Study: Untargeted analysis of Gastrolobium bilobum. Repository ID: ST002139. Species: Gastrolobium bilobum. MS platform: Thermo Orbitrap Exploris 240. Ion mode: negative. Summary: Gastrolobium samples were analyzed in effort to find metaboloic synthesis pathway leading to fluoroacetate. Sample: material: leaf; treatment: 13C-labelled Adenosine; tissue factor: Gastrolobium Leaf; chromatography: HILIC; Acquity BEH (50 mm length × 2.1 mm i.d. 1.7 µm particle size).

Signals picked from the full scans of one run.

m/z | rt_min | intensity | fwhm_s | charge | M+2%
256.8221 | 0.53 | 5.3e4 | 2 | - | -
219.8456 | 0.53 | 5.0e4 | 3 | - | -
255.8222 | 0.54 | 6.2e5 | 2 | - | -
207.9186 | 0.54 | 3.8e5 | 15 | - | -
259.8161 | 0.54 | 2.4e5 | 3 | - | -
263.8897 | 0.54 | 1.6e5 | 2 | - | -
215.8807 | 0.54 | 1.2e5 | 5 | - | -
292.8963 | 0.54 | 9.5e4 | 3 | - | -
301.8633 | 0.54 | 6.1e4 | 2 | - | -
116.0353 | 0.54 | 5.0e4 | 2 | - | -
194.8557 | 0.54 | 1.2e5 | 4 | - | -
366.8573 | 0.54 | 1.1e5 | 4 | - | -
155.8657 | 0.54 | 9.0e4 | 3 | - | -
417.2132 | 0.54 | 7.3e4 | 1 | - | -
163.9288 | 0.54 | 6.3e4 | 4 | - | -
227.0576 | 0.54 | 6.0e4 | 1 | - | -
355.1036 | 0.54 | 9.7e4 | 2 | 1 | -
253.8267 | 0.54 | 5.1e4 | 3 | - | -
145.0506 | 0.54 | 2.1e5 | 2 | - | -
304.1031 | 0.54 | 1.1e5 | 3 | - | -
316.9093 | 0.55 | 9.6e4 | 11 | - | -
315.1086 | 0.55 | 5.2e4 | 2 | - | -
302.0882 | 0.55 | 1.6e5 | 2 | - | -
239.0925 | 0.56 | 3.5e5 | 2 | 1 | -
275.9061 | 0.56 | 8.8e4 | 11 | - | -
229.9010 | 0.56 | 1.1e5 | 4 | - | -
431.1924 | 0.56 | 1.6e5 | 3 | 1 | -
191.8550 | 0.56 | 1.6e5 | 9 | - | -
225.9781 | 0.57 | 4.9e4 | 3 | - | -
292.0900 | 0.57 | 6.9e4 | 2 | - | -
357.0981 | 0.57 | 3.0e5 | 5 | 1 | -
227.0565 | 0.57 | 5.3e4 | 1 | - | -
141.8682 | 0.57 | 7.7e4 | 5 | - | -
142.9290 | 0.57 | 7.1e4 | 13 | - | -
185.8657 | 0.58 | 9.2e4 | 9 | - | -
151.0071 | 0.58 | 7.8e4 | 2 | - | -
134.8652 | 0.58 | 1.2e5 | 27 | - | -
188.8614 | 0.58 | 5.9e4 | 10 | - | -
167.8367 | 0.58 | 8.7e4 | 6 | - | -
389.1356 | 0.58 | 7.9e4 | 3 | - | -
99.0451 | 0.58 | 6.2e4 | 3 | - | -
356.1715 | 0.58 | 5.0e4 | 2 | - | -
447.1344 | 0.59 | 7.1e4 | 3 | - | -
336.8589 | 0.59 | 6.7e4 | 8 | - | -
187.0976 | 0.59 | 5.6e4 | 4 | - | -
99.9258 | 0.59 | 7.9e4 | 5 | - | -
273.0954 | 0.59 | 7.7e4 | 1 | - | -
236.0411 | 0.59 | 6.2e4 | 2 | - | -
264.9532 | 0.59 | 5.5e4 | 1 | - | -
118.9926 | 0.59 | 2.5e5 | 16 | - | -
68.9957 | 0.59 | 1.2e5 | 4 | - | -
173.9625 | 0.59 | 4.9e5 | 2 | - | -
171.0663 | 0.59 | 2.5e5 | 3 | - | -
190.9653 | 0.59 | 2.0e5 | 2 | - | -
253.0314 | 0.59 | 7.5e4 | 5 | - | -
174.9626 | 0.59 | 6.4e4 | 2 | - | -
221.9637 | 0.59 | 6.1e4 | 2 | - | -
173.0819 | 0.59 | 5.8e4 | 2 | - | -
247.9630 | 0.60 | 4.8e5 | 2 | - | -
247.9994 | 0.60 | 4.7e5 | 2 | - | -
157.9677 | 0.60 | 2.9e5 | 2 | - | -
191.0732 | 0.60 | 2.7e5 | 2 | - | -
185.9625 | 0.60 | 2.0e5 | 2 | - | -
173.0455 | 0.60 | 1.9e5 | 2 | - | -
129.0193 | 0.60 | 1.3e5 | 2 | - | -
161.0456 | 0.60 | 1.1e5 | 3 | - | -
297.1530 | 0.60 | 9.3e4 | 4 | - | -
290.0630 | 0.60 | 8.5e4 | 2 | - | -
190.0768 | 0.60 | 7.9e4 | 2 | - | -
396.1511 | 0.60 | 7.5e4 | 3 | - | -
143.0350 | 0.60 | 6.2e4 | 4 | - | -
171.8315 | 0.60 | 6.1e4 | 4 | - | -
280.1039 | 0.60 | 6.0e4 | 2 | - | -
199.8869 | 0.60 | 5.8e4 | 5 | - | -
185.0819 | 0.60 | 3.8e5 | 2 | 1 | -
217.1081 | 0.60 | 2.3e5 | 2 | 1 | -
165.0226 | 0.60 | 8.7e4 | 12 | - | -
57.9757 | 0.60 | 6.4e4 | 4 | - | -
174.0594 | 0.60 | 6.3e4 | 5 | - | -
227.0548 | 0.60 | 5.7e4 | 1 | - | -
248.9626 | 0.60 | 5.7e4 | 2 | - | -
89.0244 | 0.60 | 4.2e5 | 2 | 1 | -
229.9372 | 0.60 | 3.5e5 | 14 | - | -
201.9575 | 0.60 | 2.1e5 | 2 | - | -
188.9496 | 0.60 | 2.1e5 | 2 | - | -
233.9296 | 0.60 | 1.9e5 | 13 | - | -
318.9799 | 0.60 | 1.2e5 | 9 | - | -
293.1761 | 0.60 | 6.8e4 | 4 | - | -
386.8412 | 0.60 | 5.3e4 | 7 | - | -
144.9433 | 0.60 | 5.0e4 | 2 | - | -
189.0576 | 0.60 | 5.0e4 | 1 | - | -
129.0557 | 0.60 | 2.0e5 | 2 | - | -
404.1200 | 0.60 | 1.2e5 | 2 | - | -
249.0003 | 0.60 | 5.7e4 | 1 | - | -
258.1711 | 0.60 | 5.0e4 | 4 | - | -
311.1687 | 0.61 | 1.7e5 | 6 | - | -
249.9423 | 0.61 | 7.9e4 | 5 | - | -
387.1298 | 0.61 | 6.9e4 | 2 | - | -
168.9894 | 0.61 | 6.6e4 | 4 | - | -
227.0595 | 0.61 | 5.9e4 | 4 | - | -
